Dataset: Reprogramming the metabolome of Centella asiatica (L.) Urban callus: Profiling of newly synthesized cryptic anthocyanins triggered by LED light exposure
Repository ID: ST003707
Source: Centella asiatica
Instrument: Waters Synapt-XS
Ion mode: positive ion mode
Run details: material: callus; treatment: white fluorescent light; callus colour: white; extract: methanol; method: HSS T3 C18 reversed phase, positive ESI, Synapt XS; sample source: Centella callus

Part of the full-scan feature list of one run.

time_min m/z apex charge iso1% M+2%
3.96 313.117 2.7e2 - - -
3.96 363.103 2.5e2 - - -
3.96 611.217 2.2e2 - - -
3.97 308.162 6.2e2 1 20 -
3.99 170.115 5.6e2 - - -
4.01 328.168 3.3e2 - - -
4.01 380.180 2.2e2 - - -
4.02 328.192 2.5e2 - - -
4.02 342.163 2.5e2 - - -
4.03 245.116 2.5e2 - - -
4.03 356.188 3.2e2 - - -
4.03 280.122 2.9e2 - - -
4.04 224.149 2.5e2 - - -
4.04 281.173 2.8e2 - - -
4.04 328.166 2.4e2 - - -
4.05 200.007 2.8e2 - - -
4.06 215.123 3.0e2 - - -
4.06 522.253 2.4e2 - - -
4.06 389.076 3.1e2 - - -
4.06 460.223 2.8e2 - - -
4.06 308.169 2.4e2 - - -
4.06 208.071 2.2e2 - - -
4.07 612.240 2.8e2 - - -
4.07 224.150 2.2e2 - - -
4.08 280.121 2.9e2 - - -
4.10 380.179 2.4e2 - - -
4.10 544.227 3.7e2 - - -
4.11 480.147 4.6e2 - - -
4.11 559.212 2.3e2 - - -
4.11 606.275 3.4e2 - - -
4.11 642.162 2.5e2 - - -
4.11 608.715 2.3e2 - - -
4.11 927.309 4.0e2 1 53 20
4.11 633.175 2.5e2 1 48 -
4.12 314.108 3.7e2 - - -
4.12 314.104 4.7e2 - - -
4.12 460.229 2.8e2 - - -
4.12 442.168 2.2e2 - - -
4.13 187.559 3.7e2 - - -
4.13 389.085 2.7e2 - - -
4.13 523.248 2.5e2 - - -
4.14 208.075 2.8e2 - - -
4.14 470.152 3.8e2 - - -
4.14 559.203 3.2e2 - - -
4.14 266.110 2.5e2 - - -
4.14 357.185 2.7e2 - - -
4.14 280.126 2.2e2 - - -
4.15 544.221 6.7e2 - - -
4.15 127.050 3.6e2 - - -
4.15 617.215 3.3e2 - - -
4.15 606.279 2.8e2 - - -
4.15 189.061 2.3e2 - - -
4.15 617.709 2.2e2 1 36 -
4.15 608.731 5.2e2 2 46 -
4.16 927.323 6.4e2 - - -
4.16 461.665 3.6e2 - - -
4.16 616.201 3.1e2 2 64 -
4.16 402.201 2.6e2 - - -
4.16 321.094 2.5e2 - - -
4.16 600.232 2.4e2 - - -
4.16 936.292 5.8e2 1 55 -
4.16 475.216 4.4e2 - - -
4.16 642.176 3.7e2 - - -
4.16 159.044 3.2e2 - - -
4.16 908.322 2.8e2 1 31 36
4.16 347.139 2.3e2 - - -
4.16 189.056 2.2e2 - - -
4.17 642.164 4.2e2 - - -
4.17 259.106 3.9e2 - - -
4.17 268.156 2.7e2 - - -
4.17 462.144 6.7e2 1 28 -
4.17 273.086 5.6e2 - - -
4.17 936.317 4.7e2 - - -
4.17 414.154 3.0e2 - - -
4.17 315.103 2.3e2 - - -
4.17 609.217 2.2e2 - - -
4.17 613.223 2.2e2 - - -
4.17 340.190 5.2e2 - - -
4.17 453.178 3.1e2 2 59 -
4.17 461.673 2.2e2 - - -
4.18 544.227 7.0e2 - - -
4.18 755.302 2.4e2 - - -
4.18 618.217 2.2e2 - - -
4.18 589.257 6.1e2 - - -
4.18 358.120 4.5e2 - - -
4.18 470.157 3.0e2 - - -
4.18 460.229 2.2e2 1 44 -
4.18 303.194 3.4e2 - - -
4.18 266.113 3.3e2 - - -
4.18 229.131 2.5e2 - - -
4.19 936.269 5.5e2 - - -
4.19 475.223 4.1e2 - - -
4.19 908.338 3.6e2 - - -
4.19 616.213 3.0e2 2 54 -
4.19 633.183 2.2e2 - - -
4.19 937.313 3.0e2 - - -
4.19 384.188 2.6e2 - - -
4.19 590.262 2.5e2 - - -
4.19 393.115 2.5e2 - - -
4.19 279.158 2.2e2 - - -
4.20 589.249 6.6e2 - - -
4.20 606.286 4.0e2 1 23 -
4.20 526.196 3.1e2 1 35 -
4.20 460.215 2.6e2 - - -
4.20 444.116 2.4e2 - - -
4.20 545.222 2.2e2 - - -
4.20 612.240 4.0e2 - - -
4.20 937.281 3.0e2 - - -
4.20 425.110 2.3e2 - - -
4.20 633.175 2.3e2 - - -
4.20 616.220 2.5e2 - - -
4.20 469.153 2.5e2 - - -
4.21 609.229 2.8e2 - - -
4.21 358.125 2.7e2 - - -
4.21 476.224 2.6e2 - - -
4.21 442.178 2.3e2 - - -
4.21 391.124 5.2e2 - - -
4.21 208.071 3.0e2 - - -
4.21 937.290 2.5e2 - - -
4.21 444.132 2.2e2 - - -
4.22 319.119 3.7e2 - - -
4.22 460.223 2.5e2 - - -
4.23 181.114 6.2e2 - - -
4.23 612.230 3.0e2 - - -
4.23 612.255 2.8e2 1 38 -
4.23 627.210 2.5e2 - - -
4.23 462.147 2.9e2 - - -
4.24 389.076 2.7e2 - - -
4.25 561.223 3.7e2 - - -
4.25 187.558 3.0e2 - - -
4.25 224.150 2.4e2 - - -
4.25 453.175 2.2e2 - - -
4.27 461.130 4.7e2 - - -
4.27 612.241 4.1e2 1 54 20
4.27 319.124 2.4e2 - - -
4.27 389.070 2.2e2 - - -
4.27 642.173 2.6e2 - - -
4.27 907.304 2.2e2 - - -
4.28 319.119 3.8e2 - - -
4.28 522.243 2.6e2 - - -
4.30 171.165 2.2e2 - - -
4.30 937.279 2.2e2 - - -
4.32 544.220 2.7e2 - - -
4.33 642.154 2.5e2 - - -
4.34 453.236 3.7e2 - - -
4.34 334.093 2.3e2 - - -
4.34 203.158 6.7e2 - - -
4.34 215.123 6.2e2 - - -
4.34 319.122 3.6e2 - - -
4.34 936.313 2.2e2 - - -
4.34 223.129 2.2e2 - - -
4.34 633.177 2.3e2 - - -
4.35 613.254 2.4e2 - - -
4.35 208.074 2.9e2 - - -
4.36 209.113 3.5e2 - - -
4.36 389.069 2.3e2 - - -
4.36 613.223 2.2e2 - - -
4.36 247.149 2.4e2 - - -
4.36 361.145 2.2e2 - - -
4.37 522.247 3.6e2 1 38 -
4.37 158.018 2.6e2 - - -
4.37 319.119 3.5e2 - - -
4.39 606.280 5.7e2 - - -
4.39 589.255 3.5e2 - - -
4.39 434.271 3.0e2 - - -
4.39 627.213 2.3e2 - - -
4.39 440.253 3.7e2 - - -
4.40 642.183 2.2e2 - - -
4.40 197.110 2.2e2 - - -
4.41 461.672 2.4e2 - - -
4.41 642.165 4.1e2 - - -
4.41 608.733 3.7e2 - - -
4.41 199.126 3.5e2 - - -
4.41 361.195 7.9e2 - - -
4.41 481.153 2.3e2 - - -
4.42 559.208 2.9e2 - - -
4.42 362.194 2.5e2 - - -
4.43 314.105 3.8e2 2 31 -
4.43 642.152 2.8e2 - - -
4.43 475.227 3.4e2 - - -
4.44 361.192 7.8e2 1 17 -
4.44 525.193 4.8e2 - - -
4.44 462.139 3.7e2 - - -
4.44 208.074 2.9e2 - - -
4.44 936.293 4.3e2 - - -
4.44 927.309 4.0e2 - - -
4.44 545.239 2.4e2 - - -
4.44 127.050 2.2e2 - - -
4.45 209.112 5.8e2 - - -
4.45 907.327 5.1e2 - - -
4.45 356.183 6.9e2 - - -
4.45 280.120 2.8e2 - - -
4.46 319.124 2.8e2 - - -
4.46 927.294 5.5e2 - - -
4.46 389.075 2.9e2 - - -
4.46 197.112 2.5e2 - - -
4.46 612.245 3.5e2 - - -
4.46 937.288 2.5e2 - - -
4.47 481.148 2.5e2 - - -
4.47 273.082 2.3e2 - - -
4.47 361.147 2.8e2 - - -
4.47 304.177 2.6e2 - - -
4.48 544.229 7.0e2 - - -
4.48 187.558 2.9e2 - - -
4.48 340.189 2.9e2 - - -
4.48 470.156 2.5e2 - - -
4.49 335.088 3.2e2 - - -
4.49 384.178 2.4e2 - - -
4.49 525.199 6.2e2 - - -
4.49 278.121 3.7e2 - - -
4.49 559.205 2.9e2 1 34 -
4.49 461.667 2.6e2 - - -
4.50 937.302 2.4e2 1 37 -
4.50 268.157 3.2e2 - - -
4.50 221.143 3.2e2 - - -
4.51 268.153 2.2e2 - - -
4.51 208.074 2.9e2 - - -
4.51 475.221 4.7e2 - - -
4.52 928.289 2.5e2 - - -
4.52 481.154 3.4e2 - - -
4.52 224.148 2.4e2 - - -
4.53 475.227 4.7e2 - - -
4.53 936.274 3.8e2 - - -
4.53 476.211 2.4e2 - - -
4.53 442.179 2.2e2 - - -
4.54 251.172 4.0e2 - - -
4.54 221.141 3.6e2 - - -
4.54 273.083 2.7e2 - - -
4.54 361.147 2.6e2 - - -
4.54 278.123 2.9e2 - - -
4.54 334.085 2.6e2 - - -
4.54 304.183 2.4e2 - - -
4.54 927.275 4.4e2 - - -
4.54 251.175 2.8e2 - - -
4.55 589.244 3.7e2 - - -
4.55 288.180 2.2e2 - - -
4.55 544.221 5.7e2 - - -
4.55 233.079 2.2e2 - - -
4.55 259.103 2.7e2 - - -
4.56 470.151 2.8e2 2 50 -
4.56 643.183 2.4e2 - - -
4.56 462.139 3.5e2 - - -
4.56 334.093 3.4e2 - - -
4.57 559.199 2.9e2 - - -
4.57 907.324 5.2e2 1 45 -
4.57 936.288 4.3e2 - - -
4.57 208.075 3.3e2 - - -
4.57 936.266 3.0e2 1 59 -
4.59 470.145 2.8e2 - - -
4.59 928.276 2.4e2 1 56 22
4.59 415.159 2.4e2 - - -
4.59 633.168 2.2e2 1 37 -
4.59 358.245 3.4e2 - - -
4.59 481.148 2.8e2 - - -
4.60 470.157 2.7e2 - - -
4.60 304.177 2.2e2 - - -
4.60 907.338 5.9e2 1 54 -
4.60 247.153 4.7e2 - - -
4.61 127.050 2.8e2 - - -
4.61 612.238 2.7e2 - - -
4.61 475.223 4.3e2 - - -
4.61 613.220 2.6e2 - - -
4.61 315.105 2.3e2 - - -
4.62 499.168 3.5e2 - - -
4.62 559.202 3.1e2 - - -
4.62 415.156 3.8e2 - - -
4.63 247.151 5.0e2 - - -
4.63 928.300 3.1e2 - - -
4.63 414.272 3.1e2 - - -
4.63 233.074 2.3e2 - - -
4.63 499.156 3.5e2 - - -
4.63 229.130 2.2e2 - - -
4.63 187.559 3.2e2 - - -
4.63 387.182 3.1e2 - - -
4.63 937.299 2.6e2 - - -
4.64 442.178 3.4e2 - - -
4.64 544.228 7.4e2 1 32 -
4.64 233.078 2.4e2 - - -
4.65 574.229 2.2e2 - - -
4.65 608.728 4.9e2 - - -
4.65 461.673 3.0e2 - - -
4.65 616.212 2.9e2 - - -
4.65 389.082 2.3e2 - - -
4.65 453.676 2.2e2 - - -
4.65 936.294 5.4e2 1 55 28
4.65 425.116 2.6e2 - - -
4.66 927.295 6.9e2 - - -
4.66 358.110 2.7e2 - - -
4.66 425.108 2.5e2 - - -
4.66 907.337 6.8e2 1 39 17
4.66 273.086 5.4e2 - - -
4.66 358.127 2.5e2 - - -
4.66 545.219 2.4e2 - - -
4.67 340.191 5.5e2 - - -
4.67 481.154 5.1e2 1 18 -
4.67 608.739 4.2e2 - - -
4.67 642.170 3.6e2 1 60 -
4.67 268.154 3.3e2 - - -
4.67 189.057 2.4e2 - - -
4.67 612.231 2.4e2 - - -
4.67 314.105 4.5e2 - - -
4.67 259.104 3.3e2 - - -
4.67 617.213 2.8e2 2 66 -
4.67 280.124 2.6e2 - - -
4.67 470.151 3.4e2 1 48 -
4.67 499.175 3.2e2 - - -
4.67 384.182 2.6e2 - - -
4.67 937.269 2.4e2 - - -
4.67 600.229 2.2e2 - - -
4.68 250.088 5.2e2 - - -
4.68 319.118 4.0e2 - - -
4.68 175.104 3.2e2 - - -
4.68 612.253 2.2e2 - - -
4.68 221.142 7.2e2 - - -
4.68 589.248 3.9e2 - - -
4.68 308.196 2.4e2 - - -
4.68 159.041 2.2e2 - - -
4.69 314.109 3.0e2 - - -
4.69 178.067 4.5e2 - - -
4.69 609.239 2.3e2 - - -
4.70 589.266 3.0e2 - - -
4.70 613.214 2.4e2 - - -
4.70 384.127 2.9e2 - - -
4.70 349.097 3.3e2 - - -
4.71 608.236 2.4e2 - - -
4.73 314.107 2.4e2 - - -
4.74 389.076 3.2e2 - - -
4.74 224.146 2.9e2 - - -
4.74 208.073 2.4e2 - - -
4.75 203.155 2.2e2 - - -
4.76 611.225 2.8e2 - - -
4.76 611.243 2.6e2 - - -
4.77 242.209 6.5e2 - - -
4.78 224.151 2.6e2 - - -
4.78 290.118 2.2e2 - - -
4.79 203.158 5.8e2 - - -
4.79 254.112 3.8e2 - - -
4.79 219.072 2.6e2 - - -
4.80 279.155 2.3e2 - - -
4.80 445.236 2.3e2 - - -
4.81 247.151 4.7e2 - - -
4.81 254.107 2.2e2 - - -
4.82 213.143 5.8e2 - - -
4.84 200.007 2.6e2 - - -
4.84 178.068 5.2e2 - - -
4.84 224.151 3.3e2 - - -
4.84 208.073 2.3e2 - - -
4.85 356.188 3.6e2 - - -
4.86 171.168 2.4e2 - - -
4.87 224.155 3.8e2 - - -
4.87 423.237 3.7e2 - - -
4.88 242.209 6.1e2 1 18 -
4.88 423.233 2.5e2 - - -
4.88 265.180 2.3e2 - - -
4.88 256.157 4.6e2 - - -
4.88 283.191 4.4e2 - - -
4.89 268.107 2.8e2 - - -
4.90 265.177 2.4e2 - - -
4.90 176.090 2.9e2 - - -
4.92 384.150 4.2e2 - - -
4.93 171.164 2.4e2 - - -
4.94 473.179 2.4e2 - - -
4.94 200.009 2.6e2 - - -
4.94 227.123 2.2e2 - - -
4.95 361.109 2.9e2 - - -
4.95 289.099 2.3e2 - - -
4.96 283.188 2.5e2 - - -
4.96 358.250 3.3e2 - - -
4.97 280.123 2.9e2 - - -
4.97 191.010 2.8e2 - - -
4.97 325.120 2.2e2 - - -
5.00 289.094 3.8e2 - - -
5.01 200.006 2.4e2 - - -
5.02 249.086 7.2e2 - - -
5.02 340.169 2.8e2 - - -
5.03 171.165 2.3e2 - - -
5.04 357.192 5.6e2 - - -
5.04 354.172 2.6e2 - - -
5.04 400.218 4.7e2 - - -
5.06 181.103 4.4e2 - - -
5.06 232.078 2.8e2 - - -
5.06 209.573 2.6e2 - - -
5.06 289.100 2.4e2 - - -
5.07 285.125 3.7e2 - - -
5.07 230.088 2.8e2 - - -
5.07 199.116 2.6e2 - - -
5.07 400.220 5.0e2 - - -
5.07 322.151 4.9e2 - - -
5.07 431.173 3.5e2 - - -
5.07 213.060 2.9e2 - - -
5.07 384.224 2.9e2 - - -
5.07 409.127 2.3e2 - - -
5.07 280.123 2.6e2 - - -
5.07 415.160 2.4e2 - - -
5.07 359.127 2.3e2 - - -
5.09 358.132 2.5e2 - - -
5.09 158.018 3.0e2 - - -
5.09 199.111 2.4e2 - - -
5.09 363.155 2.2e2 - - -
5.09 224.149 2.9e2 - - -
